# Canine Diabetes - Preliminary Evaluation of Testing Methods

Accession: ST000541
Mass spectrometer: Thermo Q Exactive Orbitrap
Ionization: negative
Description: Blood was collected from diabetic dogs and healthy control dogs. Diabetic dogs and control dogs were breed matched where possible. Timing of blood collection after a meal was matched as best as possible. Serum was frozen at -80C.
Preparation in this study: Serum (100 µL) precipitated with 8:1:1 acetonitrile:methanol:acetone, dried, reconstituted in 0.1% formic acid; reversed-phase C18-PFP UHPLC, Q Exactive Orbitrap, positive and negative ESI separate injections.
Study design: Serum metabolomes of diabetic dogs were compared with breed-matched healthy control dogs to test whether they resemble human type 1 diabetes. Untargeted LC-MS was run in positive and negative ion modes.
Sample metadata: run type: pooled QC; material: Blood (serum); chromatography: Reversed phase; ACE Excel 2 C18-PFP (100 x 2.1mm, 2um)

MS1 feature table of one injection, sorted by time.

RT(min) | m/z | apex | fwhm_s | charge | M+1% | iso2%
0.07 | 121.0296 | 1.7e5 | 1 | - | - | -
0.07 | 143.9237 | 1.7e5 | 1 | - | - | -
0.07 | 128.9597 | 1.7e5 | 1 | - | - | -
0.07 | 378.9183 | 1.4e5 | 1 | - | - | -
0.07 | 140.9862 | 1.4e5 | 2 | - | - | -
0.07 | 113.9808 | 1.2e5 | 2 | - | - | -
0.07 | 136.8629 | 1.2e5 | 2 | - | - | -
0.07 | 308.8638 | 1.2e5 | 1 | - | - | -
0.07 | 320.8874 | 1.2e5 | 2 | - | - | -
0.07 | 137.0242 | 1.0e5 | 1 | - | - | -
0.07 | 143.9389 | 6.0e5 | 1 | 1 | 19 | 11
0.07 | 107.0250 | 3.4e5 | 1 | - | - | -
0.07 | 125.0357 | 3.4e5 | 1 | - | - | -
0.07 | 178.9777 | 3.3e5 | 1 | - | - | -
0.07 | 152.9785 | 3.1e5 | 4 | - | - | -
0.07 | 111.0200 | 2.7e5 | 1 | - | - | -
0.07 | 231.9315 | 2.3e5 | 2 | 1 | 12 | -
0.07 | 102.9487 | 2.2e5 | 2 | - | - | -
0.07 | 140.0466 | 2.1e5 | 1 | - | - | -
0.07 | 164.9570 | 1.8e5 | 1 | - | - | -
0.07 | 123.0201 | 1.8e5 | 4 | - | - | -
0.07 | 152.0465 | 1.8e5 | 1 | - | - | -
0.07 | 240.9109 | 1.7e5 | 2 | - | - | -
0.07 | 95.0247 | 1.7e5 | 1 | - | - | -
0.07 | 127.0513 | 1.4e5 | 1 | - | - | -
0.07 | 137.0356 | 1.4e5 | 2 | - | - | -
0.07 | 121.0408 | 1.4e5 | 2 | - | - | -
0.07 | 164.0468 | 1.3e5 | 1 | - | - | -
0.07 | 184.9290 | 1.3e5 | 2 | - | - | -
0.07 | 97.0404 | 1.2e5 | 1 | - | - | -
0.07 | 150.9828 | 1.1e5 | 2 | - | - | -
0.07 | 255.9162 | 9.6e4 | 1 | - | - | -
0.07 | 130.0145 | 4.3e5 | 7 | - | - | -
0.07 | 84.0087 | 2.8e5 | 2 | - | - | -
0.07 | 124.0277 | 1.9e5 | 1 | - | - | -
0.07 | 114.0196 | 1.8e5 | 22 | - | - | -
0.07 | 155.9914 | 1.1e5 | 1 | - | - | -
0.07 | 157.0254 | 9.9e4 | 2 | - | - | -
0.07 | 102.0195 | 9.6e4 | 10 | - | - | -
0.08 | 188.9128 | 3.7e5 | 31 | - | - | -
0.08 | 103.0034 | 2.7e5 | 13 | - | - | -
0.08 | 199.9811 | 1.0e5 | 3 | - | - | -
0.08 | 344.8798 | 9.6e4 | 29 | - | - | -
0.08 | 232.9027 | 3.8e5 | 30 | 1 | 5 | 7
0.09 | 178.8839 | 2.0e5 | 13 | - | - | -
0.09 | 185.9131 | 1.6e5 | 2 | 1 | 19 | -
0.10 | 160.8420 | 7.2e5 | 10 | 1 | 3 | 93
0.10 | 164.8360 | 2.2e5 | 10 | - | - | -
0.11 | 146.9465 | 1.8e5 | 29 | - | - | -
0.13 | 197.8079 | 2.0e5 | 6 | - | - | -
0.13 | 195.8108 | 1.5e5 | 6 | - | - | -
0.14 | 89.0095 | 1.3e5 | 5 | - | - | -
0.14 | 92.0067 | 1.2e5 | 5 | - | - | -
0.15 | 92.0250 | 5.0e5 | 9 | - | - | -
0.15 | 103.0146 | 1.9e5 | 33 | - | - | -
0.15 | 75.0082 | 1.2e5 | 33 | - | - | -
0.16 | 72.9925 | 5.0e5 | 30 | 1 | 3 | -
0.16 | 88.9652 | 1.6e5 | 5 | - | - | -
0.17 | 138.0309 | 1.4e5 | 12 | 1 | 5 | -
0.18 | 89.0098 | 1.5e5 | 6 | - | - | -
0.24 | 92.0250 | 2.6e5 | 4 | - | - | -
0.26 | 92.0066 | 1.4e5 | 5 | - | - | -
0.27 | 198.9363 | 1.8e5 | 31 | - | - | -
0.27 | 96.9598 | 1.0e5 | 30 | - | - | -
0.29 | 92.0066 | 1.3e5 | 2 | - | - | -
0.31 | 92.0250 | 1.9e5 | 3 | - | - | -
0.33 | 89.0110 | 1.3e5 | 2 | - | - | -
0.34 | 112.9990 | 2.6e5 | 32 | 1 | 3 | -
0.35 | 87.0084 | 2.3e5 | 33 | 1 | 3 | -
0.35 | 92.0250 | 1.4e5 | 4 | - | - | -
0.36 | 88.9652 | 1.6e5 | 11 | - | - | -
0.38 | 228.9599 | 3.0e5 | 30 | - | - | -
0.38 | 89.0096 | 1.8e5 | 10 | - | - | -
0.39 | 133.0142 | 1.1e5 | 26 | - | - | -
0.40 | 312.9425 | 2.5e5 | 29 | - | - | -
0.41 | 88.8990 | 9.8e4 | 2 | - | - | -
0.41 | 89.0748 | 1.2e5 | 2 | - | - | -
0.41 | 92.0250 | 1.1e5 | 3 | - | - | -
0.43 | 92.0066 | 1.4e5 | 15 | - | - | -
0.46 | 88.9656 | 1.7e5 | 7 | - | - | -
0.50 | 156.9753 | 7.4e5 | 31 | - | - | -
0.50 | 186.9648 | 1.4e5 | 29 | - | - | -
0.50 | 202.9413 | 2.0e5 | 28 | - | - | -
0.52 | 84.9903 | 1.7e5 | 30 | - | - | -
0.52 | 232.9744 | 1.1e5 | 27 | - | - | -
0.52 | 117.9863 | 1.5e5 | 32 | - | - | -
0.53 | 96.9693 | 3.9e5 | 31 | - | - | -
0.54 | 322.8978 | 2.1e5 | 30 | - | - | -
0.54 | 118.9986 | 6.1e5 | 31 | 1 | 4 | -
0.54 | 134.9939 | 1.7e5 | 29 | 1 | 3 | -
0.54 | 100.9879 | 9.7e4 | 3 | - | - | -
0.55 | 178.9834 | 2.3e5 | 28 | 1 | 6 | -
0.56 | 298.9166 | 2.2e5 | 28 | - | - | -
0.56 | 255.8220 | 1.5e5 | 1 | - | - | -
0.56 | 257.8191 | 1.3e5 | 2 | - | - | -
0.57 | 164.8361 | 3.7e5 | 2 | - | - | -
0.57 | 205.8396 | 1.4e5 | 1 | - | - | -
0.57 | 207.8367 | 1.4e5 | 2 | - | - | -
0.57 | 170.8333 | 1.3e5 | 1 | - | - | -
0.57 | 320.8857 | 9.9e4 | 3 | - | - | -
0.58 | 170.8709 | 4.6e5 | 3 | - | - | -
0.58 | 208.9170 | 1.1e5 | 5 | - | - | -
0.58 | 172.8679 | 2.9e5 | 3 | - | - | -
0.58 | 126.8811 | 2.8e5 | 3 | - | - | -
0.58 | 202.9501 | 1.9e5 | 3 | - | - | -
0.58 | 128.8782 | 1.5e5 | 3 | - | - | -
0.59 | 92.0067 | 1.5e5 | 8 | - | - | -
0.60 | 246.9583 | 5.0e5 | 3 | - | - | -
0.60 | 330.9096 | 4.2e5 | 3 | 1 | 19 | -
0.60 | 278.9075 | 3.0e5 | 3 | 1 | 14 | 51
0.60 | 416.8792 | 2.9e5 | 2 | 1 | 23 | -
0.60 | 150.9470 | 2.7e5 | 3 | - | - | -
0.60 | 334.9210 | 1.9e5 | 3 | - | - | -
0.60 | 508.8857 | 1.8e5 | 3 | 1 | 25 | -
0.60 | 202.9686 | 1.3e5 | 4 | 1 | 19 | 27
0.60 | 318.9431 | 1.2e5 | 3 | - | - | -
0.60 | 284.9047 | 9.7e4 | 2 | 2 | 25 | -
0.60 | 402.9167 | 7.3e5 | 2 | 1 | 34 | 32
0.60 | 164.9272 | 6.1e5 | 4 | - | - | -
0.60 | 148.9497 | 5.6e5 | 3 | - | - | -
0.60 | 270.9434 | 5.6e5 | 3 | 1 | 30 | 27
0.60 | 302.8983 | 5.5e5 | 3 | 1 | 7 | -
0.60 | 434.8699 | 3.6e5 | 2 | 1 | 11 | -
0.60 | 216.9295 | 3.2e5 | 4 | - | - | -
0.60 | 400.9019 | 2.7e5 | 2 | 1 | 37 | -
0.60 | 346.8882 | 2.4e5 | 3 | 1 | 9 | -
0.60 | 374.8989 | 2.3e5 | 3 | 1 | 18 | 35
0.60 | 264.9265 | 2.3e5 | 2 | 1 | 21 | 26
0.60 | 166.9243 | 2.0e5 | 4 | - | - | -
0.60 | 128.9678 | 2.0e5 | 3 | 1 | 12 | 50
0.60 | 524.8637 | 1.7e5 | 3 | - | - | -
0.60 | 386.9406 | 1.7e5 | 2 | - | - | -
0.60 | 530.8639 | 1.2e5 | 2 | - | - | -
0.60 | 390.8769 | 1.2e5 | 3 | - | - | -
0.60 | 532.8763 | 1.2e5 | 2 | 1 | 38 | 38
0.60 | 432.8554 | 1.1e5 | 2 | - | - | -
0.60 | 548.8533 | 1.1e5 | 2 | 1 | 31 | -
0.60 | 373.8922 | 1.0e5 | 2 | 2 | 39 | -
0.60 | 414.8612 | 9.6e4 | 2 | 1 | 36 | -
0.60 | 219.9262 | 9.6e4 | 2 | 2 | 27 | -
0.61 | 546.8377 | 1.2e5 | 2 | 1 | 33 | -
0.61 | 227.9149 | 1.0e5 | 2 | 2 | 23 | -
0.61 | 178.9490 | 2.2e5 | 4 | - | - | -
0.61 | 244.9638 | 2.1e5 | 2 | - | - | -
0.61 | 470.9058 | 1.4e5 | 1 | 1 | 46 | 25
0.61 | 484.8677 | 1.3e5 | 2 | - | - | -
0.62 | 356.9242 | 6.5e5 | 1 | 1 | 15 | -
0.62 | 178.9774 | 4.0e5 | 1 | - | - | -
0.62 | 354.9085 | 3.6e5 | 1 | 1 | 17 | 13
0.62 | 372.9014 | 3.5e5 | 2 | - | - | -
0.62 | 284.9179 | 2.3e5 | 1 | - | - | -
0.62 | 340.9466 | 2.2e5 | 1 | 1 | 36 | 36
0.62 | 222.9349 | 2.1e5 | 1 | - | - | -
0.62 | 486.8842 | 2.1e5 | 2 | 1 | 22 | -
0.62 | 268.9401 | 1.9e5 | 1 | - | - | -
0.62 | 338.9311 | 1.8e5 | 1 | 1 | 26 | 23
0.62 | 370.8860 | 1.8e5 | 1 | - | - | -
0.62 | 206.9726 | 1.3e5 | 1 | - | - | -
0.62 | 502.8599 | 1.0e5 | 1 | - | - | -
0.62 | 240.9279 | 7.5e5 | 1 | 1 | 4 | -
0.62 | 224.9505 | 7.5e5 | 1 | 1 | 14 | -
0.62 | 440.8896 | 3.7e5 | 1 | - | - | -
0.62 | 408.9346 | 2.8e5 | 1 | 1 | 26 | 28
0.62 | 422.8964 | 1.7e5 | 1 | - | - | -
0.62 | 216.9385 | 1.6e5 | 1 | - | - | -
0.62 | 476.9229 | 1.2e5 | 1 | - | - | -
0.62 | 328.9079 | 1.2e5 | 1 | - | - | -
0.62 | 490.8848 | 1.1e5 | 1 | - | - | -
0.62 | 406.9178 | 1.0e5 | 1 | - | - | -
0.62 | 308.9154 | 4.8e5 | 1 | - | - | -
0.62 | 292.9370 | 4.3e5 | 1 | 1 | 15 | -
0.62 | 376.9026 | 3.9e5 | 1 | - | - | -
0.62 | 360.9255 | 3.8e5 | 1 | 1 | 20 | -
0.62 | 492.9004 | 2.6e5 | 1 | 1 | 21 | -
0.62 | 560.8874 | 1.8e5 | 1 | - | - | -
0.62 | 352.9092 | 1.6e5 | 1 | - | - | -
0.62 | 628.8751 | 1.4e5 | 1 | 1 | 28 | -
0.62 | 644.8538 | 1.3e5 | 1 | - | - | -
0.62 | 558.8731 | 1.0e5 | 1 | - | - | -
0.62 | 696.8608 | 1.0e5 | 1 | - | - | -
0.63 | 430.9284 | 7.5e5 | 2 | 1 | 21 | 16
0.63 | 84.9902 | 4.3e5 | 3 | - | - | -
0.63 | 268.9527 | 3.5e5 | 2 | - | - | -
0.63 | 128.9804 | 2.1e5 | 2 | - | - | -
0.63 | 428.9131 | 1.7e5 | 1 | 1 | 23 | -
0.63 | 496.9011 | 1.4e5 | 1 | - | - | -
0.63 | 178.9573 | 1.3e5 | 2 | - | - | -
0.63 | 564.8878 | 1.1e5 | 1 | - | - | -
0.63 | 514.8936 | 7.2e5 | 2 | 1 | 12 | -
0.63 | 224.9628 | 6.4e5 | 3 | 1 | 6 | -
0.63 | 290.9343 | 5.1e5 | 4 | 1 | 4 | -
0.63 | 498.9162 | 4.7e5 | 2 | 1 | 25 | 19
0.63 | 566.9033 | 3.7e5 | 2 | 1 | 21 | 19
0.63 | 374.9106 | 1.1e5 | 1 | - | - | -
0.63 | 582.8817 | 5.1e5 | 2 | 1 | 14 | -
0.63 | 648.8765 | 3.1e5 | 2 | 1 | 14 | -
0.63 | 358.9229 | 3.0e5 | 3 | - | - | -
0.63 | 718.8567 | 2.6e5 | 2 | 1 | 33 | -
0.63 | 634.8906 | 2.5e5 | 2 | 1 | 26 | 17
0.63 | 786.8444 | 2.2e5 | 2 | - | - | -
